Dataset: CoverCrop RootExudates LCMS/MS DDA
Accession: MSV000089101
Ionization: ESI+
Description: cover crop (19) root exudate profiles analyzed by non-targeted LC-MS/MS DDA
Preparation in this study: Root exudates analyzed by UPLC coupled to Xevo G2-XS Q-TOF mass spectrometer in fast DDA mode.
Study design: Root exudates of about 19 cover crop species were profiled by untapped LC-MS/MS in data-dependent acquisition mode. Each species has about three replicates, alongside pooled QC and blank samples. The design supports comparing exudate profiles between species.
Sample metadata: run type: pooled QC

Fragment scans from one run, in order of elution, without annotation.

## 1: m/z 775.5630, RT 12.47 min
123.0853 379
166.0542 362
166.0890 344
251.1176 379
251.1990 344
315.1895 396
365.1773 344
369.3036 654
375.2517 500
445.2533 413
445.3119 362
450.2269 431
461.3712 913
463.3601 344
463.9474 362
464.2681 534
477.2722 999
509.6168 344
517.4166 413
543.4130 413
550.8149 344
576.0996 482
593.3500 362
606.9598 465
637.7621 413
679.8491 344
688.4779 344
735.4163 448

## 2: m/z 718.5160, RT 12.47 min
128.1625 71
131.0784 80
210.9961 107
265.2705 244
273.1566 71
279.1611 54
281.2184 76
315.1895 66
334.2824 63
377.2638 78
464.3558 56
505.3743 56
524.4921 66
542.5003 93
560.3646 105
573.4133 58
574.1588 61
577.5098 579
577.5251 999
578.4827 102
578.5236 744
595.4526 58
598.4523 80
620.4616 68
661.5519 95
675.4493 63
685.4596 88
701.5956 117

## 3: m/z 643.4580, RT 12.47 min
100.0774 659
109.1029 419
137.1417 739
139.0690 519
151.1485 399
169.0841 519
195.1452 899
209.1959 679
279.1686 999
289.1985 519
334.1446 559
355.1450 500
373.0141 419
385.8375 799
417.1903 500
451.7320 459
496.0723 419
500.3175 440
525.3028 500
543.2880 579
582.4398 459
583.3448 519
603.3387 440
608.8746 559
610.3926 799
626.3561 459
626.4668 419
627.4930 399

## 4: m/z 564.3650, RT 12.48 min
83.0901 473
101.0580 400
101.0662 294
117.0960 557
134.9695 252
167.1435 547
212.1142 252
235.0606 284
239.1187 305
299.3124 284
310.3199 315
321.2845 273
367.1447 252
369.9481 378
374.2343 462
385.1819 252
410.3171 420
430.3009 757
441.7910 410
441.8123 999
455.3202 252
475.3790 252
483.3344 294
491.3968 252
504.4069 536
504.4493 252
524.3298 357
545.4575 452

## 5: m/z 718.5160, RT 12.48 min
208.1274 73
263.1988 47
294.2901 101
363.1872 68
390.3101 42
391.3297 41
401.3556 44
437.2944 71
441.1867 73
454.3110 56
458.2590 83
462.2596 44
501.0597 101
519.3317 57
563.5118 52
577.5193 999
577.5585 46
577.6236 51
578.5222 365
598.0543 73
604.3938 103
611.4740 41
636.9748 41
646.4706 96
663.2439 51
682.4587 41
685.4564 41
698.7941 46

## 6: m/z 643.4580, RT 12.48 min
121.1046 396
125.0215 381
133.0853 999
177.0331 444
211.1423 555
220.0395 381
231.1182 777
231.1555 333
235.0056 412
238.8434 475
263.1701 475
277.1487 460
343.6786 349
403.3281 396
447.3812 365
459.3495 349
470.4434 349
483.8255 381
485.2840 381
517.3514 444
584.4521 904
602.2349 349
602.4041 349
607.4551 523
613.9327 365
626.2944 523
626.4430 793
626.4901 539

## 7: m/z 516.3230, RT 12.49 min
97.0671 396
159.9880 381
181.0248 333
228.1683 618
246.9530 602
281.1461 428
301.0070 349
303.1468 317
309.8702 333
375.3322 365
377.3188 412
388.2991 856
399.1556 476
400.2669 396
409.2664 349
415.4047 381
416.6722 381
441.1229 396
442.0760 571
452.1962 365
457.3615 460
470.3684 333
474.5704 381
475.3188 999
475.3668 317
476.2876 381
499.2706 333
506.6545 381

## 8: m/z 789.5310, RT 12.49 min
117.0901 22
133.0889 33
147.0683 24
200.0867 26
215.0882 22
251.1065 26
256.1251 25
392.1910 31
397.2998 26
427.2018 35
431.3456 22
436.3497 26
469.3756 27
510.8419 25
577.3397 25
577.4224 94
580.9826 22
593.0726 27
605.3839 29
659.5283 29
694.3813 27
729.5890 22
730.5272 69
748.3004 22
754.5114 45
763.5339 130
776.5537 34
789.5374 999

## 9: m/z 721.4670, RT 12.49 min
135.1114 408
135.1178 438
206.1582 510
210.0852 428
224.1763 489
239.1366 652
279.1584 469
288.1753 408
289.1058 428
339.3239 449
339.3348 546
349.2601 408
351.3065 408
365.2327 652
375.2463 428
406.3740 408
473.2868 469
490.1451 428
509.3141 428
534.2344 449
556.5651 550
575.4334 571
603.1296 571
605.4668 734
617.5234 428
648.5994 672
692.4624 428
708.3523 999

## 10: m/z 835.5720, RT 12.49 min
112.0883 24
132.1024 24
221.0839 24
254.1135 35
258.1524 30
283.0450 49
323.1905 31
335.2188 49
355.0856 24
356.0764 24
389.3128 33
461.4000 29
498.4381 29
507.2746 33
518.4667 31
522.3873 25
584.3698 30
649.4626 27
680.9987 55
705.5239 25
709.4639 57
754.9227 23
775.4540 31
777.5124 30
790.3990 49
793.3882 24
803.1605 23
835.5804 999

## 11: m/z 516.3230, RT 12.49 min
109.1029 306
145.1008 290
149.0554 387
163.0291 290
165.0921 419
210.1904 354
232.0982 387
237.1854 435
307.1929 306
334.1375 306
357.2587 322
380.2904 322
385.3432 371
408.2478 354
420.1767 612
453.3590 322
469.3513 354
470.3200 403
473.4077 902
475.3293 322
475.3853 870
476.3562 322
481.4109 789
495.3119 644
495.8268 999
498.4155 483
498.4402 371
500.3502 371

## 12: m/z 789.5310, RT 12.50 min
229.1950 378
233.0548 318
236.1443 378
244.1664 530
279.1234 318
318.1725 318
351.8390 575
379.2529 621
408.2371 348
425.2859 348
427.3164 560
442.1779 378
458.0432 394
470.3793 560
471.3949 999
477.2275 545
500.4044 363
517.3352 454
517.3744 378
526.2617 348
587.3700 333
593.3887 787
606.8073 681
702.5613 742
704.5024 681
758.9990 363
771.7067 378
782.5213 651
